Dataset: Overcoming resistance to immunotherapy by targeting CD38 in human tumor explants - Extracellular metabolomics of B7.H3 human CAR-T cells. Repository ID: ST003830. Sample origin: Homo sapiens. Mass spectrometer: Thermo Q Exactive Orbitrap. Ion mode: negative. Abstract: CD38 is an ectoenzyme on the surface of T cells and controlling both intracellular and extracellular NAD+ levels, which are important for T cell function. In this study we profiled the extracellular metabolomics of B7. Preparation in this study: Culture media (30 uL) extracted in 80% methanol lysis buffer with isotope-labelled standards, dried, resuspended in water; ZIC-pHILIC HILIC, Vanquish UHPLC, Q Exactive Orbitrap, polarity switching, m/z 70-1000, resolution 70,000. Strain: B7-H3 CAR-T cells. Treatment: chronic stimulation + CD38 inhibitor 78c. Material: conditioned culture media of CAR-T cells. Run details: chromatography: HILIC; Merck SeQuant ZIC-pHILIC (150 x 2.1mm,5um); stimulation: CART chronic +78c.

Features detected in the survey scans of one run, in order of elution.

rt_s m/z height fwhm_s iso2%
437 214.021 1.9e6 9 -
437 161.009 1.9e6 9 -
437 304.067 1.1e6 10 -
437 117.036 6.4e5 8 -
437 108.020 5.5e5 9 -
437 114.051 5.5e5 6 -
437 187.097 4.9e5 10 -
437 229.035 4.6e5 23 -
437 140.035 4.4e5 47 -
438 126.905 2.0e6 3 -
438 170.997 1.6e6 10 -
438 152.023 1.2e6 9 -
438 280.068 4.8e5 8 -
438 186.041 4.2e5 14 -
438 239.140 3.2e5 32 -
438 171.041 2.9e5 21 -
439 263.040 8.9e5 26 -
439 208.059 2.9e5 11 -
440 255.232 1.9e6 85 -
440 166.054 1.5e6 78 -
440 311.040 1.1e6 33 -
440 114.051 1.1e6 6 -
440 278.938 8.1e5 7 -
440 439.089 6.0e5 24 -
440 145.050 5.0e5 10 -
440 244.046 4.9e5 10 -
440 266.029 4.9e5 7 -
440 325.042 4.1e5 9 -
440 177.999 3.8e5 8 -
440 212.004 3.3e5 10 -
440 241.035 3.2e5 25 -
440 114.088 2.9e5 15 -
441 227.067 1.2e6 14 -
441 152.996 1.1e6 9 -
441 113.996 9.1e5 10 -
441 319.067 9.1e5 14 -
441 274.056 7.3e5 32 -
441 215.837 5.2e5 8 -
441 130.998 3.1e5 10 -
441 119.066 3.1e5 14 -
